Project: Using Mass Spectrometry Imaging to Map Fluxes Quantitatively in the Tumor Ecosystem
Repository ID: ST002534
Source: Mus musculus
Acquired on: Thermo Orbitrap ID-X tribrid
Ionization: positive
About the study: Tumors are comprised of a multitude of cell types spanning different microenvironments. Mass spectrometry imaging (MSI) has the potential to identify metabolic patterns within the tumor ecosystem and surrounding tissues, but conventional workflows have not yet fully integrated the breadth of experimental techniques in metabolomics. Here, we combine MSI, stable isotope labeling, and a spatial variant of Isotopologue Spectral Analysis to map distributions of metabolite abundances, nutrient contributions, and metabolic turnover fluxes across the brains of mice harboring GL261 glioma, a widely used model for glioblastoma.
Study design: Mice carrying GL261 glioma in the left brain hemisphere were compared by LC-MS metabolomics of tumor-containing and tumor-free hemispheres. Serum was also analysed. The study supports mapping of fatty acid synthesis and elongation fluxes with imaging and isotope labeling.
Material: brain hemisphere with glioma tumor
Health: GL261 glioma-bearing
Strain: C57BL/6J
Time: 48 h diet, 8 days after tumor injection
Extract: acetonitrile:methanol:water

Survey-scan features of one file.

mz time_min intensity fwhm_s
122.069 5.92 8.4e3 8
131.118 5.92 7.2e3 8
290.080 5.92 6.0e3 8
129.066 5.92 5.9e3 28
80.045 5.92 5.2e3 8
117.147 5.92 2.7e3 15
176.092 5.92 2.6e3 10
773.077 5.95 3.8e4 11
523.048 5.95 3.3e4 11
174.087 5.95 3.2e4 6
252.144 5.95 1.4e4 11
170.058 5.95 1.2e4 13
775.074 5.95 9.7e3 9
273.018 5.95 8.7e3 9
99.055 5.95 5.9e3 28
206.154 5.95 4.7e3 25
170.081 5.95 3.7e3 10
102.127 5.98 5.6e4 13
194.085 5.98 3.9e4 16
121.062 5.98 8.0e3 11
761.588 5.98 7.8e3 9
214.091 6.01 3.5e4 47
144.066 6.01 1.6e4 9
233.149 6.01 1.2e4 11
620.124 6.04 6.0e4 11
174.087 6.04 5.3e4 9
745.139 6.04 3.6e4 11
751.095 6.04 3.3e4 7
136.059 6.04 2.5e4 7
84.044 6.04 2.2e4 9
121.067 6.04 2.2e4 13
343.234 6.04 1.9e4 9
121.086 6.04 1.6e4 30
204.087 6.04 1.5e4 19
734.569 6.04 8.6e3 9
503.062 6.07 5.8e4 7
191.103 6.07 4.1e4 5
87.017 6.07 3.9e4 9
127.019 6.07 3.7e4 12
628.076 6.07 3.1e4 7
370.052 6.07 3.1e4 11
620.081 6.07 2.2e4 7
351.158 6.07 2.1e4 7
541.147 6.07 1.7e4 7
86.060 6.10 5.0e4 10
361.087 6.10 4.9e4 7
105.110 6.10 3.9e4 7
820.148 6.10 3.3e4 7
127.019 6.10 2.7e4 7
98.984 6.10 2.5e4 9
251.069 6.10 2.1e4 7
203.085 6.10 1.8e4 50
345.078 6.13 2.2e4 9
186.106 6.16 2.9e4 10
241.129 6.16 1.9e4 9
132.090 6.18 5.0e4 12
280.092 6.18 5.0e4 9
72.055 6.21 4.8e4 9
130.159 6.21 3.7e4 23
290.087 6.24 3.4e4 10
131.623 6.24 3.3e4 14
233.059 6.24 2.4e4 12
87.079 6.27 2.1e4 10
132.099 6.30 5.1e4 9
132.532 6.30 4.6e4 12
88.112 6.30 4.3e4 24
116.143 6.30 3.9e4 28
343.165 6.33 4.0e4 14
473.120 6.36 3.8e4 7
83.060 6.39 4.6e4 7
129.065 6.39 4.3e4 12
85.028 6.39 2.5e4 12
138.091 6.42 1.9e4 11
80.049 6.45 4.1e4 14
151.048 6.45 3.8e4 7
120.066 6.45 3.7e4 9
194.085 6.45 3.2e4 66
105.045 6.45 3.1e4 12
127.073 6.45 3.0e4 7
136.062 6.45 2.7e4 12
202.180 6.45 2.7e4 12
214.091 6.45 2.6e4 12
152.032 6.45 2.5e4 9
203.085 6.45 1.4e4 14
158.154 6.45 1.3e4 18
245.113 6.48 4.9e4 7
131.047 6.48 4.1e4 11
315.128 6.48 3.4e4 7
191.040 6.48 2.9e4 11
185.032 6.48 2.7e4 9
95.060 6.48 2.3e4 11
112.039 6.48 2.2e4 7
225.054 6.48 1.7e4 9
147.070 6.48 1.6e4 11
144.065 6.50 4.2e4 7
104.037 6.50 2.5e4 11
190.107 6.50 9.8e3 21
112.050 6.50 9.6e3 14
85.041 6.50 8.3e3 9
330.143 6.53 2.7e4 7
184.065 6.53 2.4e4 14
68.049 6.53 1.2e4 9
264.047 6.53 8.6e3 9
176.102 6.56 5.9e4 5
162.074 6.56 5.0e4 12
125.000 6.56 3.4e4 7
116.071 6.56 3.0e4 9
389.121 6.56 1.9e4 11
222.029 6.56 1.5e4 12
263.050 6.56 1.4e4 12
616.177 6.56 1.3e4 31
367.150 6.56 1.1e4 9
449.088 6.56 9.8e3 9
80.049 6.59 5.5e4 14
427.106 6.59 4.7e4 11
88.038 6.59 4.3e4 14
381.103 6.59 3.4e4 12
105.067 6.59 2.5e4 7
98.060 6.59 2.1e4 9
403.085 6.59 1.7e4 12
121.966 6.59 1.3e4 9
395.161 6.59 1.3e4 11
80.045 6.59 1.1e4 14
88.047 6.62 4.0e4 11
74.024 6.62 3.4e4 11
68.049 6.62 3.3e4 11
130.159 6.62 3.2e4 16
284.032 6.62 2.3e4 12
340.028 6.62 2.3e4 16
250.140 6.62 2.1e4 5
275.052 6.62 1.5e4 9
138.091 6.62 1.4e4 9
87.049 6.62 8.5e3 9
220.019 6.65 2.7e4 9
198.037 6.65 2.3e4 11
345.106 6.65 1.7e4 7
111.055 6.65 5.1e3 16
212.092 6.68 5.8e4 20
262.046 6.68 2.3e4 22
86.096 6.68 2.0e4 11
168.044 6.68 1.8e4 6
234.077 6.68 1.1e4 13
133.062 6.68 9.4e3 14
118.086 6.68 8.7e3 18
323.144 6.68 6.6e3 9
74.096 6.68 4.9e3 7
114.066 6.71 5.5e4 13
136.062 6.71 1.8e4 15
361.183 6.71 1.6e4 9
365.106 6.71 1.5e4 15
195.003 6.71 1.3e4 15
458.081 6.71 1.1e4 11
100.050 6.71 7.3e3 16
98.984 6.74 5.7e4 15
152.049 6.74 3.2e4 9
72.055 6.74 2.7e4 6
130.159 6.74 2.4e4 20
384.115 6.74 2.4e4 9
231.097 6.74 2.1e4 11
121.966 6.74 1.4e4 7
173.021 6.77 2.1e4 9
216.059 6.77 2.0e4 7
399.129 6.77 1.6e4 11
325.036 6.77 1.3e4 11
124.087 6.77 9.8e3 17
261.058 6.77 8.8e3 11
335.064 6.77 7.8e3 15
118.070 6.77 7.4e3 11
221.065 6.77 6.0e3 13
198.123 6.77 3.4e3 22
238.045 6.80 5.2e4 13
100.051 6.80 4.7e4 11
540.100 6.80 3.8e4 7
431.119 6.80 3.3e4 7
347.025 6.80 3.1e4 13
127.073 6.80 3.1e4 20
301.127 6.80 2.9e4 9
104.037 6.80 2.6e4 18
123.055 6.80 2.6e4 15
83.060 6.80 2.4e4 17
400.075 6.80 2.1e4 9
138.091 6.80 2.1e4 15
203.114 6.80 1.7e4 11
213.016 6.80 1.5e4 11
121.086 6.80 1.3e4 36
89.060 6.80 7.0e3 18
194.082 6.80 5.5e3 47
99.055 6.80 4.9e3 33
84.081 6.80 3.9e3 22
110.071 6.83 3.6e4 7
116.143 6.83 3.6e4 20
170.092 6.83 2.1e4 13
205.082 6.83 2.0e4 11
119.057 6.83 1.9e4 17
112.051 6.83 1.6e4 15
704.171 6.83 1.4e4 5
176.971 6.83 1.2e4 15
176.961 6.83 9.6e3 11
140.043 6.83 9.5e3 9
260.027 6.83 7.9e3 9
